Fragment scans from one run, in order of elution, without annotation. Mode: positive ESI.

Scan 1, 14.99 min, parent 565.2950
peak 81.0710 18,
peak 85.0630 11,
peak 95.0890 9,
peak 107.0859 19,
peak 109.0613 7,
peak 137.1341 100,
peak 138.1329 16,
peak 147.1222 20,
peak 165.1277 46,
peak 166.1240 10,
peak 183.1387 28,
peak 329.1342 9,
peak 455.2749 6,
peak 529.2551 6

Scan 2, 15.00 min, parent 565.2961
peak 67.0529 7,
peak 81.0677 17,
peak 85.0622 12,
peak 109.0996 6,
peak 127.0766 7,
peak 137.1319 100,
peak 138.1364 10,
peak 147.1148 17,
peak 165.1255 48,
peak 166.1282 7,
peak 183.1369 37,
peak 201.1529 6,
peak 521.3089 6,
peak 527.8498 7

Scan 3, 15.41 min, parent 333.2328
peak 81.0698 59,
peak 93.0702 60,
peak 95.0847 75,
peak 105.0683 44,
peak 119.0836 34,
peak 121.0999 46,
peak 123.1158 59,
peak 139.1122 40,
peak 147.1160 57,
peak 151.1107 45,
peak 175.1113 100,
peak 175.1437 55,
peak 185.1306 39,
peak 203.1404 42

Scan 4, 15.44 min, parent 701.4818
peak 217.1201 2,
peak 255.2166 3,
peak 265.1868 2,
peak 273.2291 2,
peak 283.2018 3,
peak 284.2016 2,
peak 301.2159 21,
peak 302.2229 4,
peak 315.2276 2,
peak 333.2411 100,
peak 333.3951 2,
peak 334.2442 23,
peak 335.2446 2,
peak 517.8955 2

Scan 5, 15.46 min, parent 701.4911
peak 119.0847 2,
peak 203.1380 3,
peak 255.2078 6,
peak 256.2166 2,
peak 273.2175 2,
peak 283.2029 3,
peak 301.2150 20,
peak 302.2197 6,
peak 315.2353 4,
peak 333.2410 100,
peak 334.2459 25,
peak 335.2419 5,
peak 674.6314 2,
peak 682.3154 2

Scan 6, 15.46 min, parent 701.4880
peak 255.2100 3,
peak 256.2169 1,
peak 273.2235 2,
peak 283.2072 5,
peak 301.2140 22,
peak 302.2191 3,
peak 303.2175 1,
peak 303.2649 2,
peak 315.2175 2,
peak 315.2709 2,
peak 333.2411 100,
peak 334.2463 20,
peak 335.2465 3,
peak 529.1204 1

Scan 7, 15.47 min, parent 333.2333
peak 81.0691 66,
peak 95.0850 95,
peak 105.0700 42,
peak 107.0850 38,
peak 109.1000 33,
peak 119.0846 43,
peak 123.1155 58,
peak 133.1013 37,
peak 139.1106 50,
peak 147.1164 55,
peak 151.1108 63,
peak 175.1118 100,
peak 185.1302 46,
peak 203.1419 38

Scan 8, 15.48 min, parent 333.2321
peak 81.0699 80,
peak 93.0696 44,
peak 95.0851 100,
peak 97.0646 46,
peak 105.0696 40,
peak 107.0842 45,
peak 121.1007 48,
peak 123.1156 56,
peak 139.1102 54,
peak 147.1164 50,
peak 151.1093 75,
peak 175.1108 100,
peak 203.1424 43,
peak 301.2142 43

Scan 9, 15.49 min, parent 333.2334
peak 81.0692 68,
peak 95.0846 100,
peak 105.0691 32,
peak 107.0855 32,
peak 123.1146 42,
peak 133.1004 38,
peak 139.1100 39,
peak 147.1157 49,
peak 151.1092 35,
peak 175.1115 78,
peak 175.1424 42,
peak 203.1423 31,
peak 255.2105 31,
peak 301.2169 34

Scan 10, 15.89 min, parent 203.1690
peak 67.0531 15,
peak 69.0698 10,
peak 79.0521 22,
peak 81.0686 23,
peak 91.0541 39,
peak 93.0721 16,
peak 95.0850 35,
peak 105.0688 100,
peak 107.0857 17,
peak 109.1008 20,
peak 119.0851 45,
peak 133.1000 35,
peak 147.1162 72,
peak 161.1332 10

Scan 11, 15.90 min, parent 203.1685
peak 67.0534 18,
peak 79.0537 14,
peak 81.0694 25,
peak 91.0535 36,
peak 93.0695 21,
peak 95.0852 29,
peak 105.0692 100,
peak 107.0847 19,
peak 109.1006 21,
peak 119.0851 61,
peak 121.1019 13,
peak 133.1004 44,
peak 147.1165 56,
peak 161.1313 15

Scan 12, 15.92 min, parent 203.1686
peak 67.0547 15,
peak 69.0692 11,
peak 79.0534 17,
peak 81.0688 31,
peak 91.0538 39,
peak 93.0698 23,
peak 95.0849 26,
peak 105.0697 100,
peak 107.0850 17,
peak 109.1001 22,
peak 119.0851 48,
peak 133.1013 38,
peak 147.1162 60,
peak 161.1309 15

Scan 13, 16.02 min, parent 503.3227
peak 81.0698 32,
peak 85.0665 18,
peak 95.0840 9,
peak 137.1323 100,
peak 138.1422 10,
peak 147.1168 19,
peak 165.1256 40,
peak 183.1397 15,
peak 201.1568 13,
peak 202.1790 9,
peak 275.1678 10,
peak 439.2787 9,
peak 449.3005 21,
peak 467.3199 10

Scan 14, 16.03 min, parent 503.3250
peak 81.0689 36,
peak 85.0650 12,
peak 95.0843 17,
peak 107.0859 9,
peak 109.1015 11,
peak 137.1327 100,
peak 147.1141 18,
peak 165.1251 43,
peak 183.1373 16,
peak 185.1333 11,
peak 200.1680 10,
peak 205.1599 10,
peak 265.1935 10,
peak 337.2599 10

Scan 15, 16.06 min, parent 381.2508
peak 97.0966 12,
peak 123.0441 37,
peak 133.0617 11,
peak 149.0256 22,
peak 149.0577 30,
peak 163.0744 35,
peak 165.0815 14,
peak 167.0323 100,
peak 177.0542 23,
peak 177.0844 25,
peak 327.2333 13,
peak 345.2357 75,
peak 346.2470 26,
peak 363.2504 12

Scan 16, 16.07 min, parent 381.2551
peak 97.1021 19,
peak 123.0428 43,
peak 133.0645 15,
peak 149.0244 36,
peak 149.0603 51,
peak 163.0740 50,
peak 167.0323 100,
peak 177.0532 35,
peak 177.0878 16,
peak 317.2430 16,
peak 327.2289 18,
peak 345.2380 89,
peak 346.2453 27,
peak 363.2445 22

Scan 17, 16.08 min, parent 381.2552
peak 83.0844 12,
peak 123.0439 83,
peak 133.0636 16,
peak 149.0250 33,
peak 149.0571 29,
peak 163.0728 48,
peak 167.0343 95,
peak 177.0560 23,
peak 177.1004 15,
peak 191.0617 13,
peak 317.2529 13,
peak 345.2416 100,
peak 346.2453 23,
peak 363.2510 25

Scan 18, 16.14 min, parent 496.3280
peak 86.0996 5,
peak 104.1059 89,
peak 137.1252 9,
peak 138.1309 9,
peak 165.1284 6,
peak 184.0737 100,
peak 185.0748 6,
peak 258.0988 8,
peak 313.2715 9,
peak 389.2969 5,
peak 442.2657 5,
peak 456.0723 5,
peak 478.3238 8,
peak 479.3311 6

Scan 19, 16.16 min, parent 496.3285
peak 85.0653 4,
peak 86.0977 6,
peak 104.1063 70,
peak 105.1110 11,
peak 109.1028 4,
peak 124.9984 4,
peak 137.1307 9,
peak 137.1640 5,
peak 147.1306 4,
peak 184.0728 100,
peak 185.0772 8,
peak 351.2383 4,
peak 420.2832 4,
peak 478.3158 6

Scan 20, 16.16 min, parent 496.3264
peak 86.0963 9,
peak 104.1063 69,
peak 105.1120 6,
peak 137.1342 8,
peak 161.1296 4,
peak 165.1304 6,
peak 181.1767 4,
peak 184.0726 100,
peak 229.1369 4,
peak 240.1177 4,
peak 277.1819 3,
peak 313.2637 7,
peak 478.3220 4,
peak 479.3329 4

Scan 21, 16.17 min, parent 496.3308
peak 81.0694 3,
peak 86.0942 8,
peak 104.1054 68,
peak 105.1115 5,
peak 106.1268 4,
peak 137.1310 5,
peak 147.1170 3,
peak 165.1245 4,
peak 183.1330 4,
peak 184.0732 100,
peak 185.0739 13,
peak 258.1118 4,
peak 315.7267 3,
peak 478.3344 6

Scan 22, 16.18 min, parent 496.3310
peak 60.0798 4,
peak 86.0983 5,
peak 104.1077 59,
peak 124.9999 4,
peak 137.1275 6,
peak 183.1342 4,
peak 184.0726 100,
peak 185.0714 6,
peak 258.1004 7,
peak 313.2588 5,
peak 379.2113 3,
peak 478.3176 8,
peak 478.3704 6,
peak 480.4009 3

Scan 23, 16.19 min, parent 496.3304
peak 86.0968 8,
peak 104.1064 60,
peak 105.1064 3,
peak 137.1292 9,
peak 165.1237 4,
peak 184.0723 100,
peak 185.0842 5,
peak 203.1213 3,
peak 221.1268 3,
peak 258.1044 5,
peak 284.0392 4,
peak 407.2584 3,
peak 479.3238 4,
peak 480.3021 3

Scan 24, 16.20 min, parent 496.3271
peak 85.0637 3,
peak 86.0964 9,
peak 104.1075 83,
peak 105.1171 4,
peak 124.9998 5,
peak 137.1342 7,
peak 147.1424 4,
peak 165.1308 5,
peak 184.0731 100,
peak 185.0769 6,
peak 313.2696 5,
peak 462.2897 4,
peak 478.3262 10,
peak 478.3824 6

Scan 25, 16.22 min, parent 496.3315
peak 85.0637 4,
peak 86.0972 12,
peak 104.1066 97,
peak 105.1080 4,
peak 165.1282 7,
peak 169.1153 5,
peak 184.0737 100,
peak 184.1468 5,
peak 185.0734 12,
peak 258.1079 6,
peak 313.2699 5,
peak 478.3263 9,
peak 479.3396 5,
peak 496.3362 60

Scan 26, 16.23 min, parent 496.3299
peak 81.0667 2,
peak 86.0953 7,
peak 104.1063 82,
peak 105.1063 3,
peak 107.0813 3,
peak 137.0938 3,
peak 137.1338 7,
peak 166.0689 3,
peak 184.0725 100,
peak 185.0762 7,
peak 258.1049 5,
peak 365.2626 3,
peak 478.3301 9,
peak 480.3075 4

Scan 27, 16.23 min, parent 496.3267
peak 104.1064 75,
peak 105.1085 6,
peak 110.1013 3,
peak 137.1299 9,
peak 139.0321 3,
peak 154.1599 3,
peak 165.1265 3,
peak 184.0727 100,
peak 185.0761 8,
peak 258.0975 4,
peak 341.2275 3,
peak 478.3220 7,
peak 480.3265 4

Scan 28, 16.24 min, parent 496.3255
peak 86.0965 8,
peak 104.1075 69,
peak 105.1102 10,
peak 109.0722 3,
peak 137.1302 6,
peak 165.1221 4,
peak 166.0914 3,
peak 183.1278 3,
peak 184.0735 100,
peak 185.0673 7,
peak 258.1150 4,
peak 287.1157 3,
peak 463.2805 3,
peak 478.3215 4

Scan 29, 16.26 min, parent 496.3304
peak 85.0642 4,
peak 86.0979 5,
peak 95.0184 3,
peak 104.1069 86,
peak 105.1102 4,
peak 137.1301 8,
peak 147.1139 4,
peak 165.1224 5,
peak 184.0723 100,
peak 185.0781 5,
peak 258.1040 6,
peak 272.1064 4,
peak 313.2747 3,
peak 478.3120 8

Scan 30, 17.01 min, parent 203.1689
peak 67.0535 45,
peak 69.0687 18,
peak 81.0695 61,
peak 91.0544 56,
peak 93.0696 51,
peak 95.0860 100,
peak 105.0701 80,
peak 107.0847 59,
peak 109.1002 54,
peak 119.0853 89,
peak 121.1010 37,
peak 133.1008 42,
peak 147.1169 59,
peak 161.1315 27

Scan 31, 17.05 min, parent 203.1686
peak 67.0534 33,
peak 79.0532 33,
peak 81.0687 45,
peak 91.0537 37,
peak 93.0704 47,
peak 95.0849 84,
peak 105.0692 100,
peak 107.0845 41,
peak 109.1004 41,
peak 119.0850 60,
peak 121.0989 24,
peak 133.1000 38,
peak 147.1160 64,
peak 161.1324 28

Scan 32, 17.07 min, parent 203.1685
peak 67.0536 29,
peak 79.0528 23,
peak 81.0703 30,
peak 91.0527 44,
peak 93.0690 53,
peak 95.0857 56,
peak 105.0682 100,
peak 107.0847 41,
peak 109.1007 35,
peak 119.0849 57,
peak 121.0971 16,
peak 133.1015 33,
peak 147.1156 59,
peak 161.1320 19

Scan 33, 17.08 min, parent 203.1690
peak 67.0540 30,
peak 79.0529 25,
peak 81.0692 46,
peak 91.0528 49,
peak 93.0684 40,
peak 95.0850 75,
peak 105.0690 100,
peak 107.0834 37,
peak 109.1017 61,
peak 119.0855 88,
peak 121.1020 35,
peak 133.0989 34,
peak 147.1175 40,
peak 161.1326 28

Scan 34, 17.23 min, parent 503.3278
peak 81.0691 10,
peak 85.0629 15,
peak 95.0847 23,
peak 109.0981 12,
peak 131.0844 9,
peak 137.1302 100,
peak 147.1129 19,
peak 165.1259 40,
peak 183.1401 14,
peak 201.1576 15,
peak 217.1532 9,
peak 223.1301 11,
peak 439.3197 9,
peak 467.3103 9

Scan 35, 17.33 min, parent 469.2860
peak 81.0680 19,
peak 85.0630 34,
peak 137.1305 29,
peak 175.0001 25,
peak 211.0725 32,
peak 229.0868 21,
peak 239.0710 39,
peak 265.1562 32,
peak 293.1507 66,
peak 295.1338 64,
peak 313.1410 100,
peak 314.1484 22,
peak 331.1524 55,
peak 349.2212 30

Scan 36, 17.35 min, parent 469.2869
peak 81.0695 21,
peak 85.0647 35,
peak 175.0030 20,
peak 211.0764 34,
peak 229.0860 27,
peak 239.0695 35,
peak 265.1591 31,
peak 293.1516 65,
peak 295.1333 43,
peak 296.1292 15,
peak 313.1403 100,
peak 314.1439 24,
peak 331.1534 52,
peak 349.2153 27

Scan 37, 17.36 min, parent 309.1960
peak 69.0685 8,
peak 123.0424 83,
peak 149.0577 37,
peak 151.0372 24,
peak 151.0720 12,
peak 161.0601 23,
peak 163.0749 21,
peak 165.0522 11,
peak 175.0743 27,
peak 176.0791 14,
peak 189.0927 8,
peak 263.2184 9,
peak 291.1920 100,
peak 292.1983 20

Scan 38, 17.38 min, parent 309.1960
peak 123.0429 88,
peak 124.0438 9,
peak 149.0596 63,
peak 151.0407 11,
peak 161.0582 51,
peak 162.0617 11,
peak 163.0785 24,
peak 165.0524 21,
peak 167.0313 12,
peak 175.0766 35,
peak 189.0907 10,
peak 273.1901 8,
peak 291.1932 100,
peak 292.1953 21

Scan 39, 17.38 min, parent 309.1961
peak 69.0691 18,
peak 123.0434 100,
peak 137.0576 16,
peak 149.0591 60,
peak 151.0423 13,
peak 161.0600 48,
peak 163.0726 22,
peak 165.0518 30,
peak 167.0334 9,
peak 175.0741 30,
peak 176.0757 8,
peak 189.0885 10,
peak 291.1938 94,
peak 292.1956 28

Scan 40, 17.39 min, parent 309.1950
peak 69.0688 15,
peak 123.0434 100,
peak 124.0454 11,
peak 137.0602 13,
peak 149.0602 39,
peak 151.0388 10,
peak 161.0578 33,
peak 163.0771 13,
peak 165.0535 32,
peak 167.0322 10,
peak 175.0739 30,
peak 273.1890 10,
peak 291.1943 76,
peak 292.1974 18

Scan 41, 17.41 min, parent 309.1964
peak 69.0706 10,
peak 83.0859 8,
peak 123.0430 100,
peak 137.0565 9,
peak 149.0582 40,
peak 151.0363 17,
peak 161.0606 41,
peak 163.0725 19,
peak 165.0539 22,
peak 175.0750 24,
peak 177.0927 10,
peak 273.1860 9,
peak 291.1940 98,
peak 292.2028 19

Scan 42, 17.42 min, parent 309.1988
peak 69.0696 13,
peak 83.0850 14,
peak 123.0439 100,
peak 124.0461 13,
peak 137.0606 12,
peak 149.0594 42,
peak 151.0410 12,
peak 161.0594 44,
peak 162.0633 15,
peak 163.0734 20,
peak 165.0529 28,
peak 175.0750 38,
peak 291.1967 91,
peak 292.1953 21

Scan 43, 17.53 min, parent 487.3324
peak 81.0707 34,
peak 85.0651 30,
peak 95.0849 22,
peak 107.0849 21,
peak 109.0995 35,
peak 121.1005 20,
peak 131.0853 17,
peak 137.1310 100,
peak 147.1179 39,
peak 159.1157 37,
peak 161.1299 24,
peak 165.1248 31,
peak 201.1641 68,
peak 251.1683 21

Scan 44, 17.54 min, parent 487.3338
peak 81.0690 44,
peak 85.0643 35,
peak 95.0888 19,
peak 107.0851 20,
peak 137.1319 100,
peak 145.1007 18,
peak 147.1139 21,
peak 149.0956 19,
peak 159.1171 18,
peak 161.1327 17,
peak 165.1252 33,
peak 201.1615 70,
peak 202.1625 16,
peak 219.1702 18

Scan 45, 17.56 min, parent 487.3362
peak 81.0682 44,
peak 85.0642 49,
peak 95.0830 40,
peak 105.0684 20,
peak 107.0842 23,
peak 109.0976 20,
peak 119.0825 23,
peak 121.0990 20,
peak 137.1319 100,
peak 145.1003 29,
peak 159.1123 21,
peak 165.1234 39,
peak 201.1634 82,
peak 219.1713 20

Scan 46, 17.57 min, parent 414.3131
peak 81.0681 21,
peak 82.0678 5,
peak 85.0695 6,
peak 95.0851 10,
peak 107.0849 13,
peak 109.0949 5,
peak 137.1337 100,
peak 138.1425 7,
peak 147.1156 18,
peak 165.1252 30,
peak 166.1338 6,
peak 183.1394 10,
peak 184.1406 8,
peak 197.1466 6

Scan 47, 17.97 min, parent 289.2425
peak 67.0530 16,
peak 69.0686 32,
peak 79.0533 21,
peak 81.0682 80,
peak 83.0846 19,
peak 93.0696 27,
peak 95.0855 100,
peak 107.0847 62,
peak 109.1006 41,
peak 121.1002 40,
peak 123.1128 23,
peak 133.1025 13,
peak 135.1158 21,
peak 149.1308 11

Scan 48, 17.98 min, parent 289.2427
peak 69.0681 18,
peak 81.0703 64,
peak 83.0838 16,
peak 93.0684 49,
peak 95.0841 100,
peak 105.0678 15,
peak 107.0866 41,
peak 109.1003 50,
peak 121.0998 57,
peak 123.1169 21,
peak 133.0976 12,
peak 135.1129 21,
peak 139.1098 15,
peak 151.1108 13

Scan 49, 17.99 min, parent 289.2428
peak 67.0534 20,
peak 69.0697 21,
peak 81.0699 65,
peak 83.0836 17,
peak 93.0697 33,
peak 95.0851 100,
peak 97.0635 11,
peak 107.0842 44,
peak 109.1002 57,
peak 121.1014 48,
peak 123.1169 22,
peak 133.0998 11,
peak 135.1186 19,
peak 147.1152 12

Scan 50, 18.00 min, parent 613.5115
peak 81.0778 6,
peak 95.0837 6,
peak 109.0989 10,
peak 137.1357 6,
peak 139.1566 5,
peak 271.2522 15,
peak 289.2518 100,
peak 290.2550 50,
peak 350.8957 6

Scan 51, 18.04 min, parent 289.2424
peak 67.0528 33,
peak 69.0692 18,
peak 79.0537 18,
peak 81.0694 92,
peak 83.0846 12,
peak 93.0698 44,
peak 95.0850 100,
peak 107.0843 53,
peak 109.1005 79,
peak 121.0996 63,
peak 123.1158 25,
peak 133.1005 12,
peak 135.1183 27,
peak 147.1111 13

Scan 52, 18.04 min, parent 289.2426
peak 67.0530 14,
peak 69.0690 23,
peak 81.0694 73,
peak 93.0689 27,
peak 95.0855 100,
peak 96.0870 12,
peak 107.0834 63,
peak 109.0998 62,
peak 119.0847 12,
peak 121.1009 51,
peak 123.1152 21,
peak 133.1043 12,
peak 135.1168 22,
peak 151.1111 14

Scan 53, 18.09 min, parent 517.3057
peak 85.0587 7,
peak 137.1305 63,
peak 147.1146 8,
peak 165.1237 21,
peak 179.0316 26,
peak 259.0896 7,
peak 273.1445 8,
peak 317.1728 100,
peak 318.1793 31,
peak 343.1536 8,
peak 343.2021 7,
peak 379.2694 7,
peak 397.2375 13,
peak 499.3056 8

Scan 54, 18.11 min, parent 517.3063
peak 81.0669 9,
peak 85.0636 7,
peak 137.1314 32,
peak 138.1398 6,
peak 165.1275 16,
peak 179.0366 21,
peak 273.1429 7,
peak 291.1580 10,
peak 317.1735 100,
peak 318.1782 31,
peak 333.1664 5,
peak 343.1438 8,
peak 397.2342 9,
peak 481.2930 7

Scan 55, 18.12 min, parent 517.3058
peak 81.0693 10,
peak 107.0834 6,
peak 109.0641 6,
peak 137.1333 36,
peak 138.1355 6,
peak 151.0378 7,
peak 165.1273 14,
peak 179.0351 13,
peak 259.0922 6,
peak 273.1487 8,
peak 317.1701 100,
peak 318.1777 23,
peak 397.2490 7,
peak 499.2897 6

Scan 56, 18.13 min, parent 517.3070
peak 81.0694 11,
peak 85.0644 18,
peak 137.1325 43,
peak 147.1112 12,
peak 165.1250 20,
peak 179.0358 24,
peak 183.1437 8,
peak 245.1531 7,
peak 273.1425 8,
peak 317.1733 100,
peak 318.1781 18,
peak 343.1720 8,
peak 369.2393 8,
peak 397.2360 11

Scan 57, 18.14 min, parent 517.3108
peak 81.0706 9,
peak 95.0902 7,
peak 137.1304 51,
peak 165.1251 36,
peak 179.0352 30,
peak 205.0119 7,
peak 273.1418 11,
peak 291.1551 13,
peak 317.1737 100,
peak 318.1758 30,
peak 343.1555 9,
peak 397.2311 16,
peak 481.2913 10,
peak 499.3047 7

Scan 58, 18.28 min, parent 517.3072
peak 81.0700 20,
peak 85.0654 9,
peak 137.1347 59,
peak 138.1347 9,
peak 147.1177 9,
peak 165.1285 23,
peak 179.0356 25,
peak 183.1401 11,
peak 317.1715 100,
peak 318.1746 27,
peak 343.1457 23,
peak 397.2345 9,
peak 499.2974 10,
peak 501.3230 10

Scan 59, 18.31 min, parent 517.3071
peak 81.0688 23,
peak 137.1326 52,
peak 138.1385 9,
peak 165.1293 16,
peak 179.0339 29,
peak 273.1490 10,
peak 291.1550 9,
peak 299.1671 10,
peak 317.1723 100,
peak 318.1750 28,
peak 343.1553 13,
peak 397.2378 16,
peak 481.2990 9,
peak 499.2890 11

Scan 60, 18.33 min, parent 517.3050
peak 137.1346 43,
peak 138.1367 9,
peak 165.1260 32,
peak 179.0344 24,
peak 259.0936 14,
peak 267.1472 8,
peak 273.1475 10,
peak 291.1504 12,
peak 317.1718 100,
peak 318.1811 14,
peak 397.2397 17,
peak 398.2285 8,
peak 471.3078 12,
peak 499.3038 10

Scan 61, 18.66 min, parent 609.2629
peak 217.1620 100

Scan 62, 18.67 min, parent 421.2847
peak 81.0686 28,
peak 85.0658 22,
peak 137.1319 100,
peak 138.1329 10,
peak 147.1149 13,
peak 149.0637 9,
peak 155.1382 20,
peak 165.1292 22,
peak 179.1428 23,
peak 239.1618 78,
peak 240.1684 11,
peak 265.1374 11,
peak 385.2696 16,
peak 403.2791 10

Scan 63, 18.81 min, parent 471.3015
peak 81.0683 10,
peak 85.0642 64,
peak 137.1378 17,
peak 165.1263 16,
peak 195.1152 9,
peak 213.0850 30,
peak 267.1686 33,
peak 277.1555 13,
peak 297.1476 100,
peak 298.1466 27,
peak 315.1602 19,
peak 333.1699 31,
peak 351.2269 32,
peak 353.2468 9

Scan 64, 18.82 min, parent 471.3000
peak 85.0640 46,
peak 137.1313 8,
peak 185.0942 8,
peak 213.0881 17,
peak 267.1714 23,
peak 277.1551 11,
peak 297.1464 100,
peak 298.1502 29,
peak 315.1563 27,
peak 333.1659 38,
peak 333.2169 25,
peak 334.1707 8,
peak 351.2305 34,
peak 369.2334 8

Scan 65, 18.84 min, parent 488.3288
peak 81.0684 14,
peak 85.0638 48,
peak 137.1295 32,
peak 213.0899 22,
peak 267.1683 37,
peak 277.1554 15,
peak 297.1474 100,
peak 298.1539 21,
peak 315.1576 39,
peak 333.1707 70,
peak 334.1793 18,
peak 351.2287 83,
peak 352.2281 21,
peak 369.2436 14

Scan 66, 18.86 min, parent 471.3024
peak 85.0639 58,
peak 213.0906 24,
peak 241.0837 8,
peak 267.1713 28,
peak 277.1569 17,
peak 297.1469 100,
peak 298.1510 22,
peak 315.1573 26,
peak 316.1628 7,
peak 333.1703 34,
peak 333.2016 29,
peak 334.1799 7,
peak 334.2230 9,
peak 351.2301 37

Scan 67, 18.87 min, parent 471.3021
peak 85.0639 55,
peak 213.0931 22,
peak 241.0875 10,
peak 267.1713 30,
peak 277.1567 13,
peak 297.1458 100,
peak 298.1550 18,
peak 315.1572 32,
peak 333.1651 43,
peak 333.2177 25,
peak 334.2136 9,
peak 351.2296 32,
peak 352.2314 10,
peak 435.2880 8

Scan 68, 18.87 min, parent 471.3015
peak 85.0642 58,
peak 195.0764 7,
peak 213.0899 20,
peak 241.0872 7,
peak 249.1595 8,
peak 267.1734 26,
peak 277.1573 12,
peak 297.1465 100,
peak 298.1517 22,
peak 315.1570 24,
peak 333.1673 41,
peak 334.1683 8,
peak 351.2321 36,
peak 352.2312 7

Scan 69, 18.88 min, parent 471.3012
peak 85.0637 74,
peak 137.1325 9,
peak 213.0924 25,
peak 241.0865 9,
peak 267.1743 35,
peak 277.1533 18,
peak 297.1473 100,
peak 298.1519 17,
peak 315.1561 29,
peak 333.1712 48,
peak 333.2165 33,
peak 334.2192 11,
peak 351.2275 45,
peak 352.2380 10

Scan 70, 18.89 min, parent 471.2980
peak 85.0636 55,
peak 137.1306 11,
peak 213.0891 21,
peak 241.0887 11,
peak 249.1628 8,
peak 267.1770 23,
peak 277.1599 14,
peak 279.1424 8,
peak 297.1473 100,
peak 298.1564 17,
peak 315.1572 20,
peak 333.1653 46,
peak 351.2291 36,
peak 369.2355 10

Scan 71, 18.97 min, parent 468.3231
peak 81.0698 27,
peak 85.0641 25,
peak 121.0982 9,
peak 137.1316 100,
peak 147.1140 10,
peak 149.1287 9,
peak 165.1255 48,
peak 183.1357 33,
peak 233.1528 45,
peak 251.1569 9,
peak 285.0800 19,
peak 297.1504 9,
peak 313.1349 9,
peak 333.1647 9

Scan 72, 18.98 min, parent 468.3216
peak 81.0699 23,
peak 85.0620 21,
peak 107.0830 9,
peak 109.0977 9,
peak 137.1320 100,
peak 138.1351 10,
peak 165.1256 51,
peak 166.1298 10,
peak 177.0844 10,
peak 183.1393 25,
peak 187.1460 8,
peak 233.1506 48,
peak 234.1622 13,
peak 285.0761 14

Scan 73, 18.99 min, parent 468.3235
peak 81.0699 21,
peak 85.0629 15,
peak 107.0838 7,
peak 137.1322 100,
peak 138.1329 14,
peak 147.1134 16,
peak 149.1334 12,
peak 165.1274 39,
peak 167.1388 10,
peak 177.1655 8,
peak 183.1375 41,
peak 233.1514 47,
peak 251.1629 10,
peak 285.0727 22

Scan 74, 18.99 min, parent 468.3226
peak 81.0687 22,
peak 85.0688 13,
peak 109.1015 9,
peak 121.1008 14,
peak 137.1317 100,
peak 138.1365 13,
peak 165.1263 52,
peak 166.1263 12,
peak 177.1633 12,
peak 183.1353 36,
peak 233.1545 56,
peak 234.1527 16,
peak 251.1650 10,
peak 285.0717 22

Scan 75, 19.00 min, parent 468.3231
peak 81.0679 25,
peak 85.0658 11,
peak 137.1313 100,
peak 138.1404 11,
peak 147.1133 12,
peak 149.1292 9,
peak 165.1288 34,
peak 177.1608 10,
peak 183.1393 31,
peak 184.1361 8,
peak 233.1509 54,
peak 234.1533 8,
peak 285.0759 15,
peak 297.1467 6

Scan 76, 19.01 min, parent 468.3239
peak 81.0680 21,
peak 85.0629 21,
peak 121.1011 12,
peak 137.1326 100,
peak 138.1357 25,
peak 147.1147 11,
peak 149.1301 11,
peak 165.1275 38,
peak 177.1639 12,
peak 183.1369 42,
peak 184.1438 11,
peak 201.1600 11,
peak 233.1557 40,
peak 285.0747 32

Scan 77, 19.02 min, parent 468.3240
peak 81.0685 31,
peak 85.0648 24,
peak 109.1011 15,
peak 121.1000 11,
peak 137.1313 100,
peak 138.1387 18,
peak 147.1123 14,
peak 149.1294 18,
peak 165.1272 57,
peak 167.1434 11,
peak 183.1383 35,
peak 233.1535 50,
peak 234.1576 12,
peak 285.0721 18

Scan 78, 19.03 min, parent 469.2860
peak 81.0703 17,
peak 85.0648 41,
peak 109.0962 10,
peak 137.0980 11,
peak 137.1313 100,
peak 138.1349 10,
peak 149.1318 8,
peak 165.1247 37,
peak 183.1390 41,
peak 233.1521 45,
peak 234.1490 10,
peak 297.1504 8,
peak 315.1655 10,
peak 349.2068 9

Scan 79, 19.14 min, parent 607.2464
peak 318.6995 6,
peak 461.1995 5,
peak 607.2515 100

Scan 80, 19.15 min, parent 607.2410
peak 203.1806 100,
peak 547.2316 100,
peak 553.7659 76,
peak 579.1902 79,
peak 591.2948 97

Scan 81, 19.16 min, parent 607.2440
peak 265.1210 57,
peak 519.2358 57,
peak 547.2262 73,
peak 548.2479 61,
peak 579.1663 53,
peak 579.3102 100,
peak 591.4396 71

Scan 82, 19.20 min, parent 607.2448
peak 547.2240 8,
peak 575.5254 4,
peak 579.2516 4,
peak 607.2520 100

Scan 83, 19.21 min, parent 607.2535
peak 519.2972 3,
peak 547.2656 5,
peak 580.2564 6,
peak 607.2543 100

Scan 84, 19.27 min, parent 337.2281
peak 123.0443 78,
peak 124.0487 8,
peak 137.0611 9,
peak 147.0364 8,
peak 149.0582 16,
peak 151.0343 7,
peak 161.0637 16,
peak 163.0711 17,
peak 167.0343 8,
peak 175.0762 24,
peak 291.2327 14,
peak 301.2187 8,
peak 319.2258 100,
peak 320.2292 20

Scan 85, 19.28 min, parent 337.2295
peak 83.0854 13,
peak 97.1021 10,
peak 123.0442 77,
peak 149.0588 42,
peak 151.0361 10,
peak 161.0601 31,
peak 163.0725 25,
peak 165.0553 8,
peak 167.0318 10,
peak 175.0788 11,
peak 301.2199 9,
peak 319.2246 100,
peak 320.2236 24,
peak 337.2290 11

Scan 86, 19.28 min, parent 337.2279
peak 69.0693 8,
peak 123.0443 71,
peak 149.0566 30,
peak 149.0932 7,
peak 151.0359 13,
peak 161.0637 14,
peak 163.0764 17,
peak 165.0521 9,
peak 167.0274 10,
peak 175.0762 20,
peak 189.0908 7,
peak 291.2199 7,
peak 319.2280 100,
peak 320.2300 25

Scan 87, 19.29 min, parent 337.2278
peak 83.0843 6,
peak 123.0433 53,
peak 137.0595 8,
peak 149.0587 23,
peak 151.0361 7,
peak 161.0633 13,
peak 163.0746 11,
peak 165.0518 13,
peak 165.0852 5,
peak 175.0755 14,
peak 175.1092 7,
peak 291.2234 5,
peak 319.2249 100,
peak 320.2292 15

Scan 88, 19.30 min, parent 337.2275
peak 97.1015 6,
peak 123.0436 63,
peak 149.0593 28,
peak 150.0600 8,
peak 161.0606 23,
peak 163.0748 14,
peak 165.0562 15,
peak 167.0347 10,
peak 175.0783 15,
peak 189.0911 9,
peak 291.2370 8,
peak 301.2101 14,
peak 319.2251 100,
peak 320.2313 22

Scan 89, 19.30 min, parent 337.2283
peak 71.0834 7,
peak 83.0841 7,
peak 123.0438 52,
peak 137.0596 8,
peak 149.0587 24,
peak 151.0390 7,
peak 161.0591 26,
peak 163.0754 16,
peak 165.0539 8,
peak 175.0730 22,
peak 189.0968 7,
peak 301.2115 7,
peak 319.2241 100,
peak 320.2321 18

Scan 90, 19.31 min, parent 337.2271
peak 69.0684 6,
peak 83.0845 8,
peak 123.0432 52,
peak 137.0593 10,
peak 149.0588 31,
peak 151.0373 10,
peak 161.0596 30,
peak 163.0757 13,
peak 165.0541 11,
peak 167.0310 8,
peak 175.0760 13,
peak 189.0867 8,
peak 319.2251 100,
peak 320.2290 20

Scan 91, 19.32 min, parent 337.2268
peak 83.0871 8,
peak 97.0991 6,
peak 123.0436 58,
peak 147.0444 7,
peak 149.0593 30,
peak 151.0423 9,
peak 161.0591 34,
peak 163.0733 20,
peak 165.0585 7,
peak 175.0741 24,
peak 189.0919 8,
peak 291.2271 7,
peak 319.2228 100,
peak 320.2248 19

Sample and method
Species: Calamphoreus inflatus
Instrument: micrOTOF-Q II
Preparation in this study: Leaf material extracted (weight normalised), 50% acetonitrile extract, LC-MS/MS on micrOTOF-Q II, used for feature-based molecular networking.
Material: leaf extract
Phylogenetic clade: h
Setting: eremean
Project: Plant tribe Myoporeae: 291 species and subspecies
